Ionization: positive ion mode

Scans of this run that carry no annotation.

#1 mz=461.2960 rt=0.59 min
peak;m/e;abundance (%)
1;83.0637;4
2;93.0484;6
3;95.0641;5
4;110.0751;100
5;111.0772;5
6;138.0701;4
7;178.1386;42
8;179.1404;3
9;206.1353;3
10;223.1611;24
11;224.1642;2
12;251.1563;7

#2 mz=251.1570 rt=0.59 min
peak;m/e;abundance (%)
1;70.0683;10
2;80.0522;4
3;81.0486;10
4;82.0566;12
5;83.0632;22
6;84.0842;9
7;86.1011;6
8;93.0480;31
9;95.0644;8
10;98.0633;65
11;108.0584;4
12;110.0752;100
13;112.0903;4
14;122.1001;15
15;125.0747;52
16;150.1001;5
17;153.0755;4
18;154.0768;6
19;167.1229;40
20;172.0588;5
21;178.1399;6
22;195.1179;65

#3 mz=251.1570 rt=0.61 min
peak;m/e;abundance (%)
1;70.0684;17
2;80.0531;3
3;81.0490;8
4;82.0561;5
5;83.0634;18
6;86.1004;3
7;93.0482;25
8;95.0630;7
9;97.0801;4
10;98.0635;58
11;99.0682;3
12;110.0750;84
13;111.0766;6
14;122.1007;12
15;125.0748;65
16;126.0780;4
17;154.0789;7
18;167.1227;57
19;178.1387;7
20;193.1052;3
21;195.1185;100
22;196.1213;3

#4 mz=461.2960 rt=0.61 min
peak;m/e;abundance (%)
1;70.0683;2
2;83.0642;4
3;86.0999;2
4;93.0482;5
5;95.0638;4
6;110.0749;100
7;111.0779;5
8;138.0699;3
9;178.1382;42
10;179.1413;4
11;206.1348;4
12;223.1610;25
13;224.1638;2
14;251.1559;9

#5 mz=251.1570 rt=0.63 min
peak;m/e;abundance (%)
1;70.0690;15
2;81.0483;15
3;82.0551;11
4;83.0637;22
5;86.0995;4
6;93.0484;28
7;94.0575;3
8;95.0645;6
9;97.0803;4
10;98.0631;49
11;110.0750;100
12;111.0778;4
13;120.0832;3
14;122.1008;10
15;125.0747;53
16;150.0961;3
17;154.0779;4
18;167.1236;46
19;178.1390;9
20;195.1185;87
21;196.1196;3

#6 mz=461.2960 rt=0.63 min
peak;m/e;abundance (%)
1;70.0681;4
2;83.0637;4
3;93.0482;5
4;95.0641;5
5;110.0748;100
6;111.0779;4
7;138.0699;4
8;178.1385;37
9;179.1415;3
10;206.1349;3
11;223.1611;23
12;251.1544;7

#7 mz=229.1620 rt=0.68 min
peak;m/e;abundance (%)
1;68.0521;11
2;70.0680;100
3;85.0447;6
4;86.1013;32
5;87.1016;4
6;91.0577;8
7;95.0621;6
8;103.0465;3
9;103.0628;5
10;104.0582;3
11;104.0703;3
12;113.0286;3
13;114.0659;10
14;115.0580;16
15;116.0541;2
16;116.0758;5
17;119.0901;4
18;122.0736;4
19;141.1044;4
20;142.0665;4
21;154.0638;3
22;181.0760;4

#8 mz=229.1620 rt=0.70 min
peak;m/e;abundance (%)
1;68.0527;2
2;70.0682;100
3;71.0723;15
4;72.0820;3
5;81.0648;4
6;86.1005;43
7;89.0393;3
8;93.0477;4
9;103.0560;4
10;113.1002;4
11;115.0607;12
12;116.0566;3
13;116.0707;14
14;118.0671;13
15;144.0733;3
16;145.0530;3
17;151.0928;3
18;159.1031;3
19;172.1129;3
20;181.0797;3
21;182.0895;6
22;183.0943;6

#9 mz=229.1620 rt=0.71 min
peak;m/e;abundance (%)
1;69.0724;5
2;70.0676;100
3;71.0718;7
4;86.0988;40
5;98.0652;7
6;100.0767;7
7;103.0577;4
8;109.0374;3
9;110.0748;3
10;115.0574;14
11;116.0671;4
12;116.0748;6
13;116.0793;3
14;118.0696;11
15;118.8631;3
16;128.0659;5
17;142.0581;4
18;143.0793;7
19;144.0833;3
20;146.0767;6
21;183.0978;9
22;215.0824;3

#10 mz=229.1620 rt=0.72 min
peak;m/e;abundance (%)
1;68.0488;6
2;70.0686;100
3;72.0834;10
4;85.0866;7
5;86.0980;26
6;107.0481;4
7;113.1054;3
8;115.0576;26
9;116.0710;13
10;117.0598;4
11;118.0672;15
12;130.0785;7
13;141.1027;5
14;143.0785;5
15;146.1839;4
16;156.0634;3
17;156.0846;9
18;159.1028;3
19;168.0740;5
20;183.0984;15
21;184.1010;9
22;211.0965;4

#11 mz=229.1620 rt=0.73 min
peak;m/e;abundance (%)
1;70.0684;100
2;79.0601;7
3;84.0830;7
4;85.0435;13
5;86.0029;5
6;86.0997;47
7;91.0568;6
8;96.0858;6
9;98.0621;6
10;103.0583;6
11;115.0569;20
12;116.0601;7
13;116.0758;35
14;118.0688;18
15;120.0854;5
16;128.0602;5
17;142.0703;14
18;143.0771;10
19;144.0854;12
20;168.0810;6
21;183.0954;28
22;184.0987;5

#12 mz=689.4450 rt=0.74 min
peak;m/e;abundance (%)
1;70.0688;5
2;110.0750;47
3;111.0776;2
4;138.0694;4
5;178.1385;24
6;183.1537;13
7;206.1333;4
8;211.1496;7
9;223.1609;53
10;224.1635;4
11;229.1604;100
12;230.1637;10
13;251.1564;36
14;252.1586;4

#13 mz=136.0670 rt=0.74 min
peak;m/e;abundance (%)
1;65.0168;3
2;67.0325;3
3;91.0575;4
4;92.0277;44
5;94.0430;8
6;109.0540;3
7;119.0392;100
8;120.0412;6
9;136.0667;14

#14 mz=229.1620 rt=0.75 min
peak;m/e;abundance (%)
1;69.0736;7
2;70.0683;100
3;77.0420;4
4;79.0507;15
5;85.0428;8
6;86.0999;42
7;114.0914;4
8;115.0593;42
9;116.0543;4
10;116.0740;18
11;117.0577;6
12;117.0745;8
13;118.0700;20
14;129.0751;6
15;141.0759;5
16;141.1123;4
17;143.0706;13
18;157.0787;10
19;168.0759;15
20;183.0971;9
21;184.1091;11
22;185.1165;4

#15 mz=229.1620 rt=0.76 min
peak;m/e;abundance (%)
1;68.0542;5
2;70.0685;100
3;72.0839;9
4;77.0416;5
5;84.0839;8
6;86.1009;27
7;103.0573;11
8;113.0294;4
9;115.0597;26
10;117.0623;4
11;118.0680;11
12;130.0683;5
13;143.0940;8
14;145.0523;5
15;156.0736;3
16;160.0921;4
17;168.0721;4
18;168.0856;5
19;182.0861;5
20;183.0980;17
21;184.0937;4
22;186.1479;7

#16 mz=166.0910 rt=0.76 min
peak;m/e;abundance (%)
1;77.0422;34
2;79.0579;9
3;89.0420;3
4;91.0579;16
5;93.0710;6
6;102.0510;5
7;103.0580;100
8;104.0593;8
9;115.0583;35
10;118.0702;3
11;120.0851;44
12;121.0872;3
13;140.0483;3

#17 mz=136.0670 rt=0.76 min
peak;m/e;abundance (%)
1;65.0162;3
2;67.0325;5
3;91.0575;3
4;92.0277;39
5;94.0427;9
6;109.0551;4
7;110.0387;3
8;119.0389;100
9;120.0421;4
10;136.0663;18

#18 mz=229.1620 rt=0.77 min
peak;m/e;abundance (%)
1;69.0721;13
2;70.0690;100
3;71.0741;7
4;72.0855;6
5;86.0991;40
6;91.0623;5
7;92.0607;9
8;98.0521;7
9;103.0866;4
10;113.1096;6
11;115.0608;13
12;116.0628;12
13;116.0730;29
14;118.0697;17
15;144.0828;7
16;145.0582;8
17;182.0854;5
18;183.0973;12
19;184.0690;17
20;190.9614;5
21;203.0870;8
22;204.1328;5

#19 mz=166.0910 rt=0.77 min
peak;m/e;abundance (%)
1;77.0420;46
2;78.0457;3
3;79.0577;6
4;91.0578;19
5;93.0722;7
6;102.0495;5
7;103.0579;100
8;104.0622;4
9;114.0485;3
10;115.0576;39
11;118.0669;2
12;119.0754;2
13;120.0846;37
14;121.0847;3
15;140.0524;3

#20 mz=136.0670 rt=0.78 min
peak;m/e;abundance (%)
1;65.0156;5
2;77.0174;4
3;82.0441;5
4;91.0583;7
5;92.0282;41
6;93.0306;4
7;94.0439;7
8;107.0520;2
9;110.0383;6
10;119.0390;100
11;120.0417;6
12;136.0664;11

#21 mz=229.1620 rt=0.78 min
peak;m/e;abundance (%)
1;68.0514;5
2;69.0747;7
3;70.0686;100
4;71.0722;8
5;72.0836;6
6;85.0409;7
7;86.0992;36
8;91.0571;17
9;100.0736;13
10;101.0806;4
11;103.0555;6
12;115.0592;37
13;116.0755;31
14;118.0700;17
15;142.0718;6
16;144.0834;10
17;146.0660;12
18;168.0746;24
19;181.1932;7
20;183.0974;33
21;184.1026;6
22;186.1012;6

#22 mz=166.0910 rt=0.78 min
peak;m/e;abundance (%)
1;77.0423;49
2;78.0428;2
3;79.0576;4
4;89.0440;3
5;91.0576;21
6;93.0748;6
7;102.0508;5
8;103.0578;100
9;104.0624;8
10;115.0585;44
11;118.0699;5
12;120.0847;44
13;121.0881;3

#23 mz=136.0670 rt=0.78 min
peak;m/e;abundance (%)
1;65.0162;3
2;77.0184;2
3;82.0432;5
4;91.0583;3
5;92.0270;35
6;94.0419;7
7;110.0300;2
8;110.0384;8
9;119.0389;100
10;120.0414;6
11;136.0657;10

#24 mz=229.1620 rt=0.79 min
peak;m/e;abundance (%)
1;70.0690;100
2;85.0415;8
3;86.1000;34
4;95.0528;6
5;103.0612;9
6;104.0662;7
7;107.0540;6
8;115.0576;39
9;116.0564;7
10;116.0719;39
11;118.0681;11
12;122.0756;7
13;125.0705;7
14;130.0712;9
15;133.0792;7
16;142.0686;7
17;143.0786;7
18;146.0666;20
19;173.1171;10
20;182.0906;7
21;183.0949;44
22;184.1058;11

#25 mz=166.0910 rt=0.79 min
peak;m/e;abundance (%)
1;77.0419;42
2;78.0460;3
3;79.0571;5
4;89.0421;2
5;91.0573;20
6;93.0734;10
7;102.0501;3
8;103.0578;100
9;104.0600;8
10;115.0581;31
11;118.0693;3
12;120.0847;44
13;121.0892;5
14;140.0530;2
15;142.0695;3

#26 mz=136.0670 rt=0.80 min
peak;m/e;abundance (%)
1;65.0142;3
2;65.0403;4
3;67.0317;3
4;82.0433;2
5;91.0567;10
6;92.0275;36
7;93.0294;4
8;94.0431;10
9;95.0506;2
10;107.0533;2
11;110.0395;10
12;119.0397;100
13;120.0403;8
14;136.0658;13

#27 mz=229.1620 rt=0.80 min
peak;m/e;abundance (%)
1;70.0673;100
2;71.0722;7
3;72.0844;7
4;85.0447;15
5;86.0990;23
6;91.0602;8
7;103.0594;8
8;113.1136;12
9;115.0589;46
10;116.0726;40
11;117.0635;16
12;118.0653;8
13;119.0728;11
14;132.0997;8
15;140.0552;7
16;141.1042;8
17;142.0674;17
18;144.0874;8
19;146.0643;10
20;168.0800;12
21;183.0940;28
22;184.0991;7

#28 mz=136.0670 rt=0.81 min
peak;m/e;abundance (%)
1;65.0168;3
2;67.0326;5
3;77.0184;2
4;77.0406;3
5;91.0591;7
6;92.0281;40
7;93.0296;3
8;94.0433;8
9;110.0349;2
10;119.0389;100
11;120.0386;5
12;136.0669;10

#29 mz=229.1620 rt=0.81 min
peak;m/e;abundance (%)
1;69.0734;7
2;70.0679;100
3;71.0759;7
4;85.0455;13
5;86.0969;28
6;96.0828;14
7;103.0595;6
8;113.1069;6
9;115.0577;38
10;116.0728;25
11;129.0744;11
12;141.1065;7
13;142.0730;5
14;143.0772;27
15;144.0880;12
16;156.0877;6
17;167.0817;24
18;168.0727;6
19;182.0935;6
20;183.0968;53
21;187.1012;5
22;212.2480;5

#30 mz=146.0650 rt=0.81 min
peak;m/e;abundance (%)
1;65.0427;3
2;77.0413;13
3;78.0455;10
4;89.0428;15
5;90.0485;14
6;91.0577;100
7;92.0615;8
8;103.0558;4
9;104.0611;6
10;116.0589;3
11;117.0612;40
12;118.0672;18
13;144.0816;2

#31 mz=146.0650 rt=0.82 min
peak;m/e;abundance (%)
1;65.0406;3
2;77.0415;11
3;78.0467;6
4;79.0591;2
5;89.0418;14
6;90.0486;9
7;91.0573;100
8;92.0602;6
9;103.0566;6
10;104.0607;4
11;116.0612;3
12;117.0614;36
13;118.0678;17

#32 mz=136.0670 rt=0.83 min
peak;m/e;abundance (%)
1;65.0171;2
2;67.0321;4
3;91.0578;12
4;92.0269;35
5;93.0312;4
6;94.0431;8
7;119.0388;100
8;120.0412;6
9;136.0648;10

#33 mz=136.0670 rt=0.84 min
peak;m/e;abundance (%)
1;65.0145;4
2;67.0334;4
3;77.0182;4
4;77.0405;7
5;91.0574;17
6;92.0275;47
7;94.0439;9
8;107.0564;3
9;109.0546;2
10;110.0375;4
11;119.0391;100
12;120.0221;3
13;136.0644;19

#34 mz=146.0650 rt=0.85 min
peak;m/e;abundance (%)
1;65.0408;4
2;77.0418;18
3;78.0456;7
4;89.0423;16
5;90.0493;11
6;91.0578;100
7;92.0601;6
8;103.0570;5
9;104.0630;6
10;116.0635;3
11;117.0611;32
12;118.0679;20
13;128.0565;3

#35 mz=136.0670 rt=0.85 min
peak;m/e;abundance (%)
1;65.0172;4
2;67.0319;4
3;77.0434;2
4;91.0570;12
5;92.0270;41
6;92.0586;2
7;94.0445;6
8;109.0542;4
9;110.0374;3
10;119.0385;100
11;120.0419;3
12;136.0659;11

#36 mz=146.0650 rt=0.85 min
peak;m/e;abundance (%)
1;65.0422;5
2;77.0413;12
3;78.0466;5
4;89.0423;15
5;90.0472;12
6;91.0572;100
7;92.0611;7
8;103.0577;3
9;104.0607;5
10;116.0613;3
11;117.0612;41
12;118.0675;21
13;119.0698;3
14;128.0583;2
15;144.0817;2

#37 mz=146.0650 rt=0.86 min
peak;m/e;abundance (%)
1;65.0417;3
2;77.0417;14
3;78.0457;9
4;89.0422;15
5;90.0489;13
6;91.0576;100
7;92.0617;5
8;101.0428;2
9;103.0588;4
10;104.0605;6
11;117.0612;32
12;118.0673;16
13;146.0626;2

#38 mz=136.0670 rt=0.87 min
peak;m/e;abundance (%)
1;65.0175;4
2;65.0588;3
3;77.0412;9
4;77.9836;2
5;82.0416;4
6;91.0558;16
7;92.0276;55
8;92.0588;2
9;93.0293;5
10;94.0447;9
11;109.0549;3
12;110.0379;10
13;119.0387;100
14;119.1371;2
15;120.0441;6
16;136.0670;10

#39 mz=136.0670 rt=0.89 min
peak;m/e;abundance (%)
1;55.0009;3
2;65.0168;4
3;67.0315;12
4;77.0449;9
5;77.9764;5
6;82.0444;6
7;91.0586;18
8;92.0275;69
9;92.0617;2
10;93.0112;2
11;93.0295;5
12;93.0602;2
13;94.0447;10
14;107.0537;6
15;110.0381;21
16;119.0397;100
17;120.0228;2
18;120.0415;7
19;136.0654;11

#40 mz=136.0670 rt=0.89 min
peak;m/e;abundance (%)
1;65.0199;2
2;67.0331;6
3;68.0559;6
4;77.0396;12
5;82.0438;12
6;91.0584;13
7;92.0288;39
8;94.0445;15
9;105.0371;5
10;107.0522;6
11;109.0527;6
12;110.0382;6
13;112.1487;2
14;119.0394;100
15;136.0661;9

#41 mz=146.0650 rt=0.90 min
peak;m/e;abundance (%)
1;65.0409;6
2;77.0421;21
3;78.0450;7
4;89.0424;16
5;90.0483;14
6;91.0575;100
7;92.0597;10
8;103.0601;4
9;104.0599;8
10;116.0569;4
11;117.0611;32
12;118.0680;21
13;128.0582;4
14;146.0656;6

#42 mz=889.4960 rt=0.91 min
peak;m/e;abundance (%)
1;70.0679;3
2;127.0899;5
3;136.0795;7
4;155.0856;19
5;183.1531;3
6;217.1388;25
7;229.1601;100
8;230.1630;8
9;235.1495;12
10;245.1346;12
11;252.1406;5
12;263.1444;14
13;270.1519;3
14;286.1827;34
15;287.1857;3
16;337.2288;6
17;360.1967;3
18;383.2368;78
19;384.2400;12
20;399.2088;3
21;530.3063;4
22;627.3619;5

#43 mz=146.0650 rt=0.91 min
peak;m/e;abundance (%)
1;65.0423;7
2;77.0411;14
3;78.0458;11
4;89.0421;20
5;90.0498;18
6;91.0578;100
7;92.0617;11
8;93.0739;3
9;101.0430;2
10;103.0559;8
11;104.0596;7
12;116.0584;7
13;117.0612;40
14;118.0689;20
15;146.0658;10

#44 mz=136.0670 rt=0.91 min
peak;m/e;abundance (%)
1;67.0332;5
2;77.0439;12
3;82.0440;7
4;90.0485;3
5;91.0574;21
6;92.0279;28
7;93.0372;3
8;94.0420;9
9;95.0539;2
10;102.0536;4
11;105.0329;8
12;107.0517;4
13;109.0552;3
14;110.0397;17
15;113.0417;3
16;119.0392;100
17;120.0218;4
18;136.0705;5

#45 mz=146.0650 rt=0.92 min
peak;m/e;abundance (%)
1;65.0411;3
2;77.0413;33
3;78.0446;9
4;89.0427;21
5;90.0488;19
6;91.0576;100
7;92.0608;6
8;101.0393;2
9;103.0574;8
10;104.0618;12
11;116.0592;5
12;117.0614;35
13;118.0676;17
14;146.0641;8

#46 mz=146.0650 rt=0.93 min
peak;m/e;abundance (%)
1;65.0424;3
2;77.0422;21
3;78.0454;7
4;89.0425;18
5;90.0498;9
6;91.0577;100
7;92.0612;5
8;101.0432;3
9;103.0564;5
10;104.0602;9
11;117.0613;37
12;118.0685;15
13;128.0546;7
14;146.0643;5

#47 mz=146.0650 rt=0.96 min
peak;m/e;abundance (%)
1;65.0417;2
2;77.0411;18
3;78.0473;3
4;89.0427;9
5;90.0513;7
6;91.0571;100
7;92.0586;4
8;93.0739;2
9;103.0565;3
10;104.0607;7
11;116.0595;3
12;117.0607;25
13;118.0686;16
14;128.0553;5
15;144.0794;3

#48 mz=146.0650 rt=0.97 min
peak;m/e;abundance (%)
1;65.0425;2
2;77.0426;26
3;78.0454;4
4;89.0420;14
5;90.0479;21
6;91.0575;100
7;92.0606;7
8;102.0508;2
9;103.0594;5
10;104.0602;8
11;117.0602;32
12;118.0685;21
13;146.0643;5

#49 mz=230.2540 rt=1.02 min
peak;m/e;abundance (%)
1;70.0681;52
2;71.0876;7
3;84.0466;27
4;85.1094;9
5;86.1001;9
6;91.0561;9
7;117.0569;7
8;118.0717;6
9;119.0702;6
10;125.0756;100
11;126.0789;16
12;130.0652;16
13;131.0719;5
14;142.0699;21
15;151.0902;6
16;153.1102;12
17;166.0675;14
18;181.1016;41
19;182.1066;12
20;183.0907;6
21;212.2523;6
22;230.2513;21

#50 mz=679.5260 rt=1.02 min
peak;m/e;abundance (%)
1;100.1152;39
2;139.0893;5
3;182.1584;28
4;209.1701;79
5;210.1556;97
6;211.1569;9
7;226.1964;12
8;227.1832;7
9;228.1644;9
10;309.2596;5
11;326.2870;18
12;336.2348;24
13;337.2281;9
14;343.3153;5
15;435.3424;14
16;436.3335;8
17;452.3664;15
18;453.3584;8
19;552.4583;8
20;661.5131;19
21;662.5159;6
22;679.5235;100

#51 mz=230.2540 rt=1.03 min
peak;m/e;abundance (%)
1;70.0694;36
2;71.0884;4
3;84.0476;14
4;85.0564;4
5;86.0988;6
6;91.0585;6
7;98.0646;11
8;103.0563;12
9;115.0567;7
10;116.0537;5
11;125.0750;100
12;126.0775;15
13;129.0562;4
14;130.0692;11
15;146.1374;4
16;153.1076;12
17;181.1019;37
18;182.1045;4
19;183.1073;7
20;187.0493;4
21;212.2447;11
22;230.2552;19

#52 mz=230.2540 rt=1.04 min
peak;m/e;abundance (%)
1;69.0752;4
2;70.0689;26
3;71.0918;4
4;84.0497;23
5;91.0611;5
6;98.0646;6
7;115.0561;9
8;120.0824;7
9;125.0757;100
10;126.0792;8
11;129.0697;6
12;130.0738;11
13;151.0895;7
14;153.1074;18
15;154.0744;5
16;154.1102;4
17;181.1013;64
18;182.0998;15
19;183.0939;8
20;195.0586;5
21;212.2398;11
22;230.2552;11

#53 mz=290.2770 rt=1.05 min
peak;m/e;abundance (%)
1;74.0637;4
2;88.0790;100
3;89.0817;4
4;118.0903;12
5;242.2533;68
6;243.2567;12
7;290.2738;3

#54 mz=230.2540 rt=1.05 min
peak;m/e;abundance (%)
1;70.0674;25
2;71.0694;4
3;79.0456;5
4;84.0478;9
5;85.1074;8
6;91.0595;4
7;98.0614;7
8;99.0681;4
9;103.0556;6
10;108.0579;7
11;115.0591;8
12;117.0633;6
13;118.0679;5
14;125.0746;100
15;126.0781;6
16;143.0809;3
17;153.1024;6
18;170.0651;3
19;181.1008;37
20;182.1043;6
21;183.0972;3
22;230.2561;3

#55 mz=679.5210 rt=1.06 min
peak;m/e;abundance (%)
1;100.1154;39
2;182.1581;27
3;183.1566;6
4;209.1703;78
5;210.1550;97
6;211.1552;9
7;226.1968;13
8;228.1646;8
9;309.2598;5
10;325.1478;10
11;326.2874;19
12;336.2362;21
13;337.2229;7
14;343.3145;6
15;435.3415;16
16;436.3328;6
17;452.3665;12
18;453.3615;8
19;552.4575;11
20;661.5129;17
21;662.5173;5
22;679.5220;100

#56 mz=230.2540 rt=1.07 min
peak;m/e;abundance (%)
1;68.0509;9
2;70.0688;40
3;70.8764;13
4;84.0493;20
5;98.0627;18
6;103.0562;12
7;115.0554;23
8;116.0505;7
9;118.0694;10
10;125.0749;100
11;126.0786;10
12;130.0697;14
13;140.0563;9
14;153.1042;20
15;157.0903;12
16;170.0827;7
17;181.1006;56
18;182.1091;6
19;183.0937;11
20;183.1071;6
21;183.1683;6
22;230.2541;13

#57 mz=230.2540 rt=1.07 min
peak;m/e;abundance (%)
1;70.0676;31
2;77.0422;7
3;82.0696;12
4;84.0480;29
5;85.0413;5
6;91.0578;9
7;95.0595;9
8;97.0783;7
9;98.0648;6
10;98.1038;5
11;115.0578;12
12;118.0681;7
13;120.0871;7
14;125.0735;100
15;126.0786;6
16;140.0524;6
17;143.0802;5
18;153.1041;17
19;170.0681;6
20;181.1041;63
21;183.0946;8
22;212.2409;8

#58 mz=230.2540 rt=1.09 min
peak;m/e;abundance (%)
1;70.0667;26
2;71.0730;10
3;84.0491;23
4;85.1000;13
5;86.1011;8
6;91.0585;14
7;98.0605;11
8;103.0583;12
9;107.0515;6
10;115.0589;21
11;116.0550;6
12;118.0699;7
13;122.0847;6
14;125.0745;100
15;126.0830;13
16;128.0621;8
17;130.0676;20
18;140.0534;7
19;153.1026;14
20;181.1028;37
21;182.1063;12
22;230.2537;18

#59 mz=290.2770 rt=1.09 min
peak;m/e;abundance (%)
1;74.0637;3
2;88.0791;100
3;89.0827;4
4;118.0899;11
5;242.2536;76
6;243.2572;10
7;272.2642;2

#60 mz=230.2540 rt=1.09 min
peak;m/e;abundance (%)
1;70.0687;27
2;82.0713;5
3;84.0462;39
4;85.0531;12
5;86.0969;9
6;91.0584;5
7;97.0436;11
8;98.0620;14
9;103.0583;21
10;107.0494;6
11;118.0748;5
12;119.0507;7
13;125.0747;100
14;126.0776;40
15;130.0695;18
16;141.0538;5
17;144.0712;5
18;146.0639;13
19;153.1105;10
20;167.0624;8
21;181.1014;49
22;182.1045;7

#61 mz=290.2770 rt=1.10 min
peak;m/e;abundance (%)
1;118.0897;10
2;130.0710;3
3;242.2525;100
4;243.2546;18
5;272.2675;3
6;290.2763;3

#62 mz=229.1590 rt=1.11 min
peak;m/e;abundance (%)
1;70.0667;41
2;71.0861;6
3;72.0851;9
4;82.0642;5
5;84.0476;23
6;85.0439;5
7;97.0798;4
8;98.0631;9
9;113.1108;4
10;115.0554;9
11;118.0667;6
12;125.0745;100
13;126.0778;5
14;130.0696;5
15;153.1083;11
16;157.0892;4
17;173.0765;4
18;181.1028;67
19;182.0967;3
20;182.1042;3
21;183.0934;6
22;185.1797;4

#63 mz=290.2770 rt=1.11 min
peak;m/e;abundance (%)
1;74.0630;3
2;88.0789;100
3;89.0811;3
4;118.0901;16
5;130.0698;4
6;242.2531;89
7;243.2598;13
